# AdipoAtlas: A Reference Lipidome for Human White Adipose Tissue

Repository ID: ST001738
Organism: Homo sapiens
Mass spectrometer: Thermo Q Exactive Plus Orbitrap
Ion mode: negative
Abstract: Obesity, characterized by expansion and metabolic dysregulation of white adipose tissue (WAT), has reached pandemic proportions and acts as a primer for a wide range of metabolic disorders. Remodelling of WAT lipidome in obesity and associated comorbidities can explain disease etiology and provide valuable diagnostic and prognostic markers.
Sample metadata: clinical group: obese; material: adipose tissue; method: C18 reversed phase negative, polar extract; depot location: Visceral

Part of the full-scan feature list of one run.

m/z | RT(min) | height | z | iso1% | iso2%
836.779 | 27.54 | 9.3e4 | - | - | -
684.826 | 27.54 | 8.8e4 | - | - | -
842.735 | 27.54 | 8.8e4 | - | - | -
358.921 | 27.54 | 5.8e4 | - | - | -
972.692 | 27.54 | 5.4e4 | - | - | -
966.735 | 27.54 | 5.4e4 | - | - | -
123.902 | 27.54 | 5.3e4 | - | - | -
221.800 | 27.54 | 4.9e4 | - | - | -
904.766 | 27.54 | 4.8e4 | - | - | -
492.838 | 27.54 | 4.5e4 | - | - | -
588.821 | 27.54 | 4.2e4 | - | - | -
292.929 | 27.54 | 4.0e4 | - | - | -
650.746 | 27.54 | 3.9e4 | - | - | -
642.826 | 27.54 | 3.8e4 | - | - | -
294.892 | 27.54 | 3.7e4 | - | - | -
162.844 | 27.55 | 1.1e6 | - | - | -
134.866 | 27.55 | 9.7e5 | - | - | -
142.896 | 27.55 | 4.1e5 | - | - | -
576.803 | 27.55 | 2.9e5 | - | - | -
334.657 | 27.55 | 2.4e5 | - | - | -
586.820 | 27.55 | 1.1e5 | - | - | -
336.655 | 27.55 | 9.3e4 | - | - | -
654.808 | 27.55 | 9.1e4 | - | - | -
376.894 | 27.55 | 8.8e4 | - | - | -
904.705 | 27.55 | 7.2e4 | - | - | -
420.891 | 27.55 | 6.4e4 | - | - | -
574.839 | 27.55 | 6.4e4 | - | - | -
550.813 | 27.55 | 6.3e4 | - | - | -
492.830 | 27.55 | 5.8e4 | - | - | -
402.916 | 27.55 | 4.3e4 | - | - | -
700.804 | 27.55 | 4.1e5 | 1 | 16 | -
130.881 | 27.55 | 3.1e5 | - | - | -
294.885 | 27.55 | 1.9e5 | - | - | -
174.952 | 27.55 | 1.5e5 | - | - | -
174.960 | 27.55 | 1.4e5 | - | - | -
898.749 | 27.55 | 1.0e5 | - | - | -
221.024 | 27.55 | 7.3e4 | - | - | -
418.858 | 27.55 | 5.9e4 | - | - | -
1034.662 | 27.55 | 5.6e4 | - | - | -
814.784 | 27.55 | 3.8e4 | - | - | -
1102.649 | 27.55 | 3.7e4 | - | - | -
100.904 | 27.56 | 9.4e5 | - | - | -
178.949 | 27.56 | 5.5e5 | - | - | -
830.762 | 27.56 | 1.7e5 | 1 | 22 | -
616.839 | 27.56 | 1.6e5 | 1 | 22 | -
189.838 | 27.56 | 8.7e4 | - | - | -
774.748 | 27.56 | 8.5e4 | - | - | -
296.882 | 27.56 | 6.6e4 | - | - | -
305.926 | 27.56 | 6.6e4 | - | - | -
424.843 | 27.56 | 6.0e4 | - | - | -
218.982 | 27.56 | 5.1e4 | - | - | -
334.893 | 27.56 | 4.6e4 | - | - | -
765.783 | 27.56 | 4.5e4 | - | - | -
680.771 | 27.56 | 4.2e4 | - | - | -
424.850 | 27.56 | 4.0e4 | - | - | -
632.817 | 27.57 | 7.7e5 | 1 | 12 | 4
102.902 | 27.57 | 5.8e5 | - | - | -
242.792 | 27.57 | 5.2e5 | - | - | -
418.894 | 27.57 | 3.4e5 | 1 | 16 | -
378.857 | 27.57 | 3.3e5 | - | - | -
508.815 | 27.57 | 3.2e5 | - | - | -
548.852 | 27.57 | 1.1e5 | 1 | 23 | -
506.851 | 27.57 | 1.1e5 | - | - | -
548.816 | 27.57 | 1.0e5 | - | - | -
518.832 | 27.57 | 8.6e4 | - | - | -
966.676 | 27.57 | 7.4e4 | - | - | -
246.788 | 27.57 | 7.2e4 | - | - | -
960.719 | 27.57 | 7.0e4 | - | - | -
746.797 | 27.57 | 6.4e4 | - | - | -
514.771 | 27.57 | 5.8e4 | - | - | -
290.940 | 27.57 | 5.7e4 | - | - | -
289.940 | 27.57 | 5.6e4 | - | - | -
716.778 | 27.57 | 4.6e4 | - | - | -
324.882 | 27.57 | 4.3e4 | - | - | -
712.716 | 27.57 | 4.1e4 | - | - | -
1028.706 | 27.57 | 3.6e4 | - | - | -
142.896 | 27.58 | 4.5e5 | - | - | -
706.760 | 27.58 | 1.9e5 | - | - | -
435.875 | 27.58 | 1.9e5 | - | - | -
836.718 | 27.58 | 9.1e4 | - | - | -
582.759 | 27.58 | 5.9e4 | - | - | -
388.875 | 27.58 | 4.5e4 | - | - | -
451.862 | 27.58 | 4.2e4 | - | - | -
390.874 | 27.58 | 4.2e4 | - | - | -
147.964 | 27.58 | 4.2e4 | - | - | -
1090.675 | 27.58 | 3.7e4 | - | - | -
240.795 | 27.59 | 4.6e5 | - | - | -
762.774 | 27.59 | 2.6e5 | 1 | 22 | -
202.798 | 27.59 | 2.3e5 | - | - | -
298.699 | 27.59 | 2.0e5 | - | - | -
144.895 | 27.59 | 1.8e5 | - | - | -
321.904 | 27.59 | 1.4e5 | - | - | -
312.903 | 27.59 | 7.6e4 | - | - | -
697.795 | 27.59 | 6.9e4 | - | - | -
576.742 | 27.59 | 5.0e4 | - | - | -
320.848 | 27.59 | 4.3e4 | - | - | -
296.701 | 27.60 | 2.4e5 | - | - | -
342.688 | 27.60 | 1.7e5 | - | - | -
768.731 | 27.60 | 1.4e5 | - | - | -
144.893 | 27.60 | 1.3e5 | - | - | -
344.686 | 27.60 | 9.8e4 | - | - | -
731.789 | 27.60 | 5.1e4 | - | - | -
666.810 | 27.60 | 4.8e4 | - | - | -
1022.689 | 27.60 | 4.8e4 | - | - | -
704.797 | 27.60 | 4.6e4 | - | - | -
742.742 | 27.60 | 4.6e4 | - | - | -
314.900 | 27.60 | 4.1e4 | - | - | -
446.784 | 27.60 | 4.1e4 | - | - | -
1096.632 | 27.60 | 3.7e4 | - | - | -
175.959 | 27.61 | 9.0e5 | - | - | -
128.883 | 27.61 | 7.7e5 | - | - | -
305.917 | 27.61 | 4.5e5 | - | - | -
244.790 | 27.61 | 2.9e5 | - | - | -
638.773 | 27.61 | 2.3e5 | - | - | -
570.786 | 27.61 | 2.2e5 | - | - | -
153.878 | 27.61 | 2.2e5 | - | - | -
694.787 | 27.61 | 2.1e5 | - | - | -
199.866 | 27.61 | 1.5e5 | - | - | -
130.966 | 27.61 | 1.2e5 | - | - | -
740.744 | 27.61 | 1.2e5 | - | - | -
300.696 | 27.61 | 1.1e5 | - | - | -
898.688 | 27.61 | 8.0e4 | - | - | -
700.743 | 27.61 | 7.4e4 | - | - | -
636.809 | 27.61 | 7.4e4 | - | - | -
174.962 | 27.61 | 6.8e4 | - | - | -
204.795 | 27.61 | 5.0e4 | - | - | -
157.875 | 27.61 | 4.8e4 | - | - | -
635.794 | 27.61 | 4.5e4 | - | - | -
520.831 | 27.61 | 4.5e4 | - | - | -
319.889 | 27.61 | 4.4e4 | - | - | -
177.952 | 27.61 | 4.2e4 | - | - | -
728.780 | 27.61 | 4.2e4 | - | - | -
161.013 | 27.61 | 4.2e4 | - | - | -
243.856 | 27.61 | 3.8e4 | - | - | -
564.829 | 27.61 | 6.9e5 | 1 | 12 | -
308.907 | 27.61 | 3.3e5 | - | - | -
440.828 | 27.61 | 2.8e5 | - | - | -
610.786 | 27.61 | 2.4e5 | 1 | 15 | 52
480.828 | 27.61 | 1.8e5 | - | - | -
824.745 | 27.61 | 1.4e5 | - | - | -
892.732 | 27.61 | 1.2e5 | - | - | -
306.910 | 27.61 | 1.1e5 | - | - | -
322.886 | 27.61 | 1.1e5 | - | - | -
678.773 | 27.61 | 9.6e4 | - | - | -
323.884 | 27.61 | 7.5e4 | - | - | -
568.822 | 27.61 | 6.5e4 | - | - | -
830.701 | 27.61 | 6.1e4 | - | - | -
175.031 | 27.61 | 4.4e4 | - | - | -
312.866 | 27.61 | 4.4e4 | - | - | -
453.842 | 27.61 | 3.7e4 | - | - | -
176.960 | 27.62 | 3.3e5 | - | - | -
438.864 | 27.62 | 1.6e5 | - | - | -
648.790 | 27.62 | 6.2e4 | - | - | -
396.863 | 27.62 | 5.9e4 | - | - | -
436.867 | 27.62 | 5.5e4 | - | - | -
594.812 | 27.62 | 5.4e4 | - | - | -
398.863 | 27.62 | 4.9e4 | - | - | -
870.701 | 27.62 | 4.7e4 | - | - | -
304.905 | 27.62 | 4.6e4 | - | - | -
530.821 | 27.62 | 4.4e4 | - | - | -
629.808 | 27.62 | 3.6e4 | - | - | -
178.949 | 27.63 | 5.7e5 | - | - | -
166.840 | 27.63 | 2.5e5 | - | - | -
340.691 | 27.63 | 2.0e5 | - | - | -
176.952 | 27.63 | 1.8e5 | - | - | -
187.839 | 27.63 | 1.1e5 | - | - | -
338.693 | 27.63 | 1.1e5 | - | - | -
1028.646 | 27.63 | 6.3e4 | - | - | -
182.946 | 27.63 | 5.7e4 | - | - | -
663.802 | 27.63 | 5.5e4 | - | - | -
802.714 | 27.63 | 4.6e4 | - | - | -
241.858 | 27.63 | 4.2e4 | - | - | -
413.844 | 27.63 | 3.9e4 | - | - | -
150.954 | 27.63 | 3.8e4 | - | - | -
212.882 | 27.63 | 3.7e4 | - | - | -
174.871 | 27.64 | 1.1e6 | - | - | -
250.824 | 27.64 | 2.9e5 | - | - | -
176.869 | 27.64 | 2.5e5 | - | - | -
294.703 | 27.64 | 1.5e5 | - | - | -
174.960 | 27.64 | 1.4e5 | - | - | -
197.868 | 27.64 | 1.4e5 | - | - | -
482.826 | 27.64 | 7.3e4 | - | - | -
452.844 | 27.64 | 6.1e4 | - | - | -
368.851 | 27.64 | 6.0e4 | - | - | -
310.870 | 27.65 | 4.4e5 | - | - | -
414.839 | 27.65 | 2.7e5 | - | - | -
155.876 | 27.65 | 2.0e5 | - | - | -
458.838 | 27.65 | 1.7e5 | - | - | -
672.756 | 27.65 | 1.3e5 | - | - | -
254.819 | 27.65 | 1.2e5 | - | - | -
130.966 | 27.65 | 1.2e5 | - | - | -
526.825 | 27.65 | 8.7e4 | - | - | -
674.754 | 27.65 | 6.8e4 | - | - | -
462.834 | 27.65 | 6.6e4 | - | - | -
566.765 | 27.65 | 4.5e4 | - | - | -
644.729 | 27.65 | 4.4e4 | - | - | -
412.841 | 27.66 | 5.2e5 | - | - | -
166.839 | 27.66 | 4.8e5 | - | - | -
542.799 | 27.66 | 3.3e5 | 1 | 11 | 49
118.966 | 27.66 | 7.6e4 | - | - | -
